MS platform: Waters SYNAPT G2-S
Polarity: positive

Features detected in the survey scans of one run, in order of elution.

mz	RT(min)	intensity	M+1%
299.201	4.82	9.9e2	-
232.997	4.82	5.1e2	-
223.170	4.82	4.9e2	-
214.986	4.82	3.5e2	-
152.987	4.82	3.2e2	-
215.144	4.82	2.7e2	-
190.934	4.88	2.1e3	-
279.120	4.88	8.2e2	-
356.245	4.88	6.6e2	-
187.127	4.88	4.3e2	-
486.233	4.88	4.0e2	-
129.069	4.88	3.9e2	-
454.213	4.88	3.4e2	-
102.014	4.88	3.3e2	-
245.083	4.88	1.8e2	-
163.076	4.96	1.5e3	-
235.132	4.96	1.2e3	-
259.096	4.96	9.1e2	-
250.900	4.96	6.6e2	-
231.101	4.96	4.9e2	-
214.919	4.96	4.8e2	-
287.104	4.96	3.7e2	-
269.910	4.96	3.5e2	-
407.127	4.96	2.6e2	-
143.960	4.96	2.2e2	-
411.163	5.01	2.2e3	-
373.148	5.01	1.1e3	-
537.231	5.01	6.7e2	-
184.886	5.01	5.0e2	-
409.151	5.01	4.8e2	-
453.173	5.01	3.3e2	-
180.102	5.09	2.3e3	-
305.186	5.09	2.0e3	25
193.121	5.09	1.9e3	-
413.142	5.09	1.5e3	-
151.076	5.09	1.4e3	-
236.939	5.09	1.0e3	-
144.993	5.09	9.0e2	-
429.236	5.09	6.2e2	-
192.949	5.09	5.4e2	-
156.044	5.09	5.0e2	-
113.941	5.09	4.2e2	-
289.104	5.15	2.5e3	-
191.107	5.15	1.5e3	-
149.096	5.15	1.3e3	-
126.972	5.15	1.3e3	-
112.957	5.15	9.0e2	-
263.127	5.15	8.3e2	-
116.976	5.15	4.6e2	-
465.174	5.15	4.0e2	-
124.957	5.15	3.5e2	-
437.215	5.15	3.5e2	-
319.117	5.15	2.8e2	-
327.165	5.15	2.2e2	-
279.865	5.15	2.2e2	-
325.069	5.23	2.2e3	-
181.086	5.23	1.9e3	-
517.068	5.23	1.1e3	-
191.941	5.23	9.4e2	-
345.179	5.23	7.5e2	-
130.967	5.23	7.3e2	-
135.993	5.23	3.9e2	-
116.951	5.23	2.8e2	-
268.911	5.28	1.6e3	-
151.923	5.28	1.3e3	-
177.056	5.28	1.2e3	-
159.957	5.28	9.1e2	-
245.895	5.28	8.4e2	-
131.951	5.28	6.1e2	-
131.050	5.28	3.8e2	-
307.861	5.28	3.3e2	-
160.964	5.28	1.9e2	-
253.196	5.34	1.3e3	-
209.939	5.34	7.8e2	-
181.933	5.34	6.7e2	-
194.930	5.34	3.4e2	-
275.888	5.34	1.9e2	-
429.172	5.42	2.0e3	-
370.222	5.42	1.6e3	-
235.170	5.42	1.5e3	-
455.189	5.42	1.3e3	-
158.962	5.42	1.0e3	-
208.944	5.42	9.2e2	-
167.918	5.42	8.5e2	-
567.299	5.42	6.8e2	43
149.024	5.42	6.3e2	-
286.919	5.42	4.6e2	-
254.024	5.48	1.0e3	-
114.972	5.48	8.2e2	-
217.160	5.48	7.5e2	-
245.079	5.48	5.6e2	-
288.922	5.48	3.8e2	-
213.924	5.48	3.0e2	-
407.132	5.56	2.0e3	-
237.935	5.56	7.5e2	-
236.171	5.56	4.1e2	-
220.112	5.56	3.6e2	-
133.066	5.61	2.3e3	-
421.148	5.61	1.2e3	-
229.123	5.61	1.1e3	-
123.081	5.61	7.6e2	-
124.087	5.61	3.8e2	-
195.101	5.69	1.6e3	-
117.936	5.69	8.6e2	-
239.060	5.69	8.4e2	-
223.908	5.69	8.4e2	-
107.050	5.69	6.5e2	-
103.957	5.69	2.5e2	-
589.311	5.75	1.7e3	-
287.090	5.75	1.1e3	-
410.150	5.75	8.4e2	-
425.141	5.81	1.7e3	-
345.187	5.81	1.1e3	-
269.136	5.81	7.4e2	-
231.102	5.89	2.3e3	-
611.323	5.89	2.0e3	-
221.117	5.89	1.4e3	-
427.158	5.89	1.2e3	-
179.069	5.89	7.1e2	-
130.050	5.89	6.7e2	-
185.116	5.89	5.4e2	-
459.223	5.89	4.0e2	-
473.199	5.95	2.4e3	-
149.060	5.95	1.3e3	-
409.181	5.95	9.0e2	-
475.195	5.95	6.6e2	-
359.148	6.03	2.2e3	-
513.174	6.03	2.0e3	-
515.188	6.03	1.9e3	-
655.348	6.03	1.9e3	-
493.207	6.03	1.8e3	-
239.180	6.03	1.7e3	-
225.110	6.03	1.5e3	-
207.114	6.03	7.7e2	-
435.163	6.09	2.2e3	-
151.076	6.09	2.1e3	-
499.215	6.09	1.3e3	-
236.168	6.09	8.0e2	-
175.076	6.09	6.8e2	-
211.133	6.09	6.8e2	-
217.106	6.09	6.4e2	-
247.095	6.17	2.0e3	-
471.220	6.23	2.2e3	-
129.069	6.23	1.6e3	-
245.117	6.23	1.3e3	-
121.065	6.23	1.0e3	-
449.178	6.29	2.5e3	-
109.102	6.29	2.1e3	-
305.186	6.29	1.9e3	-
219.138	6.29	1.5e3	-
267.175	6.29	1.4e3	-
303.157	6.29	1.3e3	-
472.159	6.29	1.3e3	-
235.095	6.29	1.2e3	-
409.147	6.37	2.4e3	-
177.128	6.37	2.3e3	-
128.063	6.37	2.1e3	-
229.123	6.37	2.0e3	-
149.133	6.37	1.9e3	-
433.147	6.37	1.6e3	-
143.086	6.37	1.6e3	-
183.117	6.37	1.3e3	-
169.102	6.37	1.3e3	-
301.181	6.37	1.3e3	-
225.165	6.37	1.1e3	-
159.081	6.37	1.0e3	-
393.225	6.37	1.0e3	-
107.050	6.37	8.1e2	-
171.117	6.43	2.3e3	-
232.997	6.43	2.2e3	-
213.165	6.43	2.0e3	-
197.133	6.43	2.0e3	-
118.066	6.43	1.9e3	-
239.164	6.43	1.7e3	-
321.168	6.43	1.3e3	-
249.185	6.43	1.2e3	-
309.168	6.43	1.2e3	-
203.144	6.43	1.2e3	-
215.143	6.43	9.8e2	-
227.180	6.43	9.6e2	-
325.199	6.43	6.4e2	-
301.142	6.51	9.0e2	-
339.179	6.51	9.0e2	-
205.123	6.57	2.4e3	-
249.110	6.57	2.4e3	-
453.172	6.57	2.3e3	-
481.205	6.57	2.2e3	-
147.081	6.57	2.0e3	-
247.169	6.57	2.0e3	-
427.193	6.57	2.0e3	-
279.158	6.57	1.8e3	-
211.149	6.57	1.8e3	-
175.112	6.57	1.7e3	-
429.153	6.57	1.4e3	-
363.180	6.57	1.4e3	-
187.112	6.57	1.3e3	-
362.234	6.57	1.2e3	-
163.112	6.57	1.2e3	-
395.241	6.57	1.2e3	-
411.236	6.57	1.1e3	-
